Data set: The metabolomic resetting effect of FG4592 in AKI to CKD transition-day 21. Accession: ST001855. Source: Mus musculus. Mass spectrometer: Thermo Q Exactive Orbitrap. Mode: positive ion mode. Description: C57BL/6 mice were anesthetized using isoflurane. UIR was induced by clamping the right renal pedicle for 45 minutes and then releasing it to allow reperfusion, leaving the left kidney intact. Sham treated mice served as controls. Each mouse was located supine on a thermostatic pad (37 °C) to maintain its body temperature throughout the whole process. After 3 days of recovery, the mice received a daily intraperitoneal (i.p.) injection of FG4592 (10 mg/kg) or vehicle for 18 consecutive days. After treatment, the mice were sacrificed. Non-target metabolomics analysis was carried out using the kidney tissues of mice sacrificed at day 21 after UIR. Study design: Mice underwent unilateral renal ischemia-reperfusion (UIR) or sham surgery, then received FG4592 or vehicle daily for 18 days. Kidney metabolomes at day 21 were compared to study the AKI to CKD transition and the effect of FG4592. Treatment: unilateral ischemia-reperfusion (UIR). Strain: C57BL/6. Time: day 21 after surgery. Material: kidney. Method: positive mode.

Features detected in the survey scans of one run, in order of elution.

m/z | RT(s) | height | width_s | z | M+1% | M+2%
623.3 | 780 | 3.2e5 | 28 | - | - | -
186.1 | 780 | 2.9e5 | 18 | - | - | -
466.2 | 780 | 2.4e5 | 6 | - | - | -
572.4 | 780 | 2.4e5 | 16 | - | - | -
90.5 | 782 | 1.1e6 | 9 | - | - | -
583.3 | 782 | 7.8e5 | 21 | - | - | -
332.3 | 782 | 5.6e5 | 6 | - | - | -
121.1 | 782 | 4.3e5 | 6 | - | - | -
140.1 | 782 | 3.1e5 | 6 | - | - | -
167.0 | 782 | 3.1e5 | 6 | - | - | -
241.1 | 782 | 2.9e5 | 12 | - | - | -
224.0 | 782 | 2.3e5 | 66 | - | - | -
167.1 | 782 | 2.1e5 | 69 | - | - | -
478.2 | 784 | 2.3e6 | 4 | - | - | -
156.1 | 784 | 2.1e6 | 6 | 1 | 12 | -
339.2 | 784 | 1.5e6 | 6 | - | - | -
522.4 | 784 | 1.4e6 | 15 | - | - | -
88.1 | 784 | 7.3e5 | 24 | - | - | -
330.3 | 784 | 4.6e5 | 4 | - | - | -
200.0 | 784 | 4.0e5 | 74 | - | - | -
360.3 | 785 | 1.9e6 | 7 | - | - | -
159.0 | 785 | 1.6e6 | 7 | - | - | -
228.2 | 785 | 7.1e5 | 13 | - | - | -
228.2 | 785 | 7.0e5 | 21 | - | - | -
150.1 | 785 | 6.7e5 | 27 | - | - | -
344.3 | 785 | 4.4e5 | 6 | - | - | -
114.0 | 785 | 3.6e5 | 48 | - | - | -
319.3 | 785 | 3.4e5 | 10 | - | - | -
548.3 | 785 | 2.7e5 | 32 | - | - | -
100.1 | 785 | 2.2e5 | 17 | - | - | -
416.3 | 786 | 2.0e6 | 4 | 1 | 20 | -
101.1 | 786 | 1.7e6 | 34 | - | - | -
527.3 | 786 | 1.4e6 | 47 | - | - | -
570.3 | 786 | 9.1e5 | 9 | 1 | 29 | -
132.0 | 786 | 7.3e5 | 12 | - | - | -
335.2 | 786 | 4.2e5 | 7 | - | - | -
512.4 | 786 | 3.7e5 | 14 | - | - | -
182.0 | 786 | 3.1e5 | 44 | - | - | -
146.1 | 786 | 2.8e5 | 10 | - | - | -
393.1 | 786 | 2.6e5 | 9 | - | - | -
275.3 | 786 | 2.1e5 | 30 | - | - | -
111.5 | 788 | 9.6e5 | 44 | - | - | -
277.2 | 788 | 9.0e5 | 6 | - | - | -
314.2 | 788 | 7.6e5 | 6 | - | - | -
127.1 | 788 | 5.9e5 | 7 | - | - | -
158.1 | 788 | 5.5e5 | 81 | - | - | -
128.1 | 788 | 3.6e5 | 12 | - | - | -
211.1 | 788 | 2.6e5 | 12 | - | - | -
182.0 | 788 | 2.1e5 | 20 | - | - | -
156.1 | 789 | 2.8e6 | 10 | - | - | -
284.3 | 789 | 7.8e5 | 7 | - | - | -
88.1 | 789 | 6.9e5 | 6 | - | - | -
639.6 | 789 | 6.6e5 | 9 | - | - | -
338.3 | 789 | 6.3e5 | 14 | - | - | -
121.0 | 789 | 6.0e5 | 27 | - | - | -
372.3 | 789 | 5.1e5 | 12 | - | - | -
110.5 | 789 | 4.7e5 | 14 | - | - | -
168.0 | 789 | 3.7e5 | 28 | - | - | -
319.2 | 789 | 3.4e5 | 9 | - | - | -
100.5 | 789 | 2.3e5 | 33 | - | - | -
125.1 | 789 | 2.2e5 | 15 | - | - | -
139.1 | 789 | 2.1e5 | 24 | - | - | -
314.3 | 791 | 1.5e6 | 8 | - | - | -
90.5 | 791 | 1.3e6 | 14 | - | - | -
120.0 | 791 | 1.2e6 | 101 | - | - | -
187.0 | 791 | 9.0e5 | 50 | - | - | -
128.1 | 791 | 7.9e5 | 37 | - | - | -
99.5 | 791 | 6.3e5 | 44 | - | - | -
109.0 | 791 | 4.6e5 | 253 | - | - | -
125.5 | 791 | 4.2e5 | 41 | - | - | -
153.1 | 791 | 3.3e5 | 18 | - | - | -
201.0 | 791 | 2.7e5 | 31 | - | - | -
332.3 | 792 | 4.1e6 | 8 | 1 | 25 | -
226.1 | 792 | 3.9e6 | 6 | - | - | -
362.8 | 792 | 2.6e6 | 6 | - | - | -
269.1 | 792 | 2.4e6 | 12 | 1 | 17 | -
172.2 | 792 | 2.1e6 | 6 | 1 | 16 | 13
575.5 | 792 | 1.3e6 | 39 | 1 | 48 | -
183.0 | 792 | 1.2e6 | 26 | - | - | -
242.3 | 792 | 1.1e6 | 6 | - | - | -
723.6 | 792 | 8.3e5 | 9 | 1 | 42 | -
226.0 | 792 | 8.1e5 | 12 | - | - | -
114.1 | 792 | 6.9e5 | 27 | - | - | -
194.1 | 792 | 3.1e5 | 8 | - | - | -
143.1 | 792 | 2.5e5 | 21 | - | - | -
155.0 | 794 | 2.3e6 | 8 | - | - | -
526.3 | 794 | 2.2e6 | 11 | 1 | 32 | 12
546.3 | 794 | 1.5e6 | 14 | 1 | 26 | 16
137.0 | 794 | 1.4e6 | 6 | - | - | -
156.1 | 794 | 1.3e6 | 12 | - | - | -
104.1 | 794 | 1.1e6 | 54 | - | - | -
302.3 | 794 | 1.0e6 | 14 | - | - | -
330.2 | 794 | 9.9e5 | 5 | - | - | -
256.3 | 794 | 9.3e5 | 6 | - | - | -
173.2 | 794 | 5.5e5 | 5 | - | - | -
344.3 | 794 | 5.3e5 | 8 | - | - | -
193.0 | 794 | 5.1e5 | 48 | - | - | -
168.0 | 794 | 3.3e5 | 15 | - | - | -
354.9 | 794 | 3.2e5 | 72 | - | - | -
177.1 | 794 | 2.6e5 | 8 | - | - | -
